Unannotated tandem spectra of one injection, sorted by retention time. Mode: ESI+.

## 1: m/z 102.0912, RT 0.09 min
60.0427;999,60.0789;247

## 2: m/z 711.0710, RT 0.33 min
338.0307;999,336.0335;517,444.0306;385,340.0274;354,446.0271;274
497.0302;202,499.0272;198,285.0295;185,391.0296;160,177.0324;145
283.0328;121,179.0295;98,442.0327;95,393.0265;80

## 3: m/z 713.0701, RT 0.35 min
338.0511;999,340.0481;826,446.0546;551,499.0576;347,444.0572;320
336.0537;299,448.0511;228,501.0536;226,285.0471;220,393.0505;195
713.0670;189,342.0443;171,391.0538;161,179.0403;148

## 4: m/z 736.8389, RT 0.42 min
687.2648;999,596.8721;245,316.9198;228,694.8516;217,736.8375;209
318.9169;184,294.8737;181,498.9005;154,556.8553;127,234.9152;126
514.8753;114,136.9401;113,334.8929;111,218.9421;100

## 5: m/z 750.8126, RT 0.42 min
292.8764;999,750.8093;795,687.2603;789,570.8328;510,652.8418;437
472.8555;400,294.8724;377,316.9202;375,554.8582;341,596.8751;335
234.9170;282,736.8389;270,694.8527;239,488.8282;195

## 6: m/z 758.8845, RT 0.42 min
758.8815;999,578.9047;646,316.9191;579,480.9251;517,300.9454;365
496.9005;338,562.9326;292,218.9421;260,660.9072;248,292.8741;218
136.9392;209,398.9223;208,594.8758;206,750.8129;175

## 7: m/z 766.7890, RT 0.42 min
758.8819;999,578.9021;773,316.9210;757,480.9279;586,292.8745;521
766.7894;437,300.9457;435,496.8998;390,218.9419;354,570.8319;351
586.8047;323,660.9084;315,562.9271;288,488.8270;276

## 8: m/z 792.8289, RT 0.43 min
292.8741;999,792.8227;945,316.9173;887,694.8522;805,612.8468;694
596.8730;686,758.8797;622,488.8319;594,332.8954;573,766.7853;530
514.8726;491,480.9223;481,578.9001;451,234.9162;433

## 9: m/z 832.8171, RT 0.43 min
792.8232;999,832.8138;857,316.9196;695,292.8737;637,734.8402;622
472.8547;586,514.8683;551,570.8349;520,332.8969;473,612.8453;457
652.8423;455,234.9164;390,414.8966;383,496.9000;372

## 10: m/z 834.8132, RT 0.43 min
834.8101;999,832.8121;658,292.8766;417,316.9206;384,736.9212;338
472.8520;325,554.8665;325,792.7645;318,578.9050;300,734.8403;274
654.8936;259,594.8771;256,612.8561;250,766.7795;248

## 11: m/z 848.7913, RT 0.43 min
848.7894;999,472.8588;715,292.8755;704,570.8336;519,652.8406;514
834.8189;503,668.8101;489,554.8616;404,594.8999;346,736.8267;321
834.8431;320,332.8920;310,750.8497;308,316.9189;290

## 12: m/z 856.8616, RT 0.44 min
856.8652;999,848.7888;536,316.9209;510,480.9279;452,496.8919;431
758.8837;422,292.8730;412,398.9239;362,594.8848;340,676.8849;332
578.9003;321,668.8044;314,332.8959;284,218.9402;277

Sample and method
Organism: Mus musculus
Study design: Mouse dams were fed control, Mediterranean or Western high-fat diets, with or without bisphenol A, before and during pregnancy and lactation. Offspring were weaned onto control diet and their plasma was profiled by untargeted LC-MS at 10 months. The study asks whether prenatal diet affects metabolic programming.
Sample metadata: material: plasma; treatment: maternal control diet plus BPA; time: 10 months
Study: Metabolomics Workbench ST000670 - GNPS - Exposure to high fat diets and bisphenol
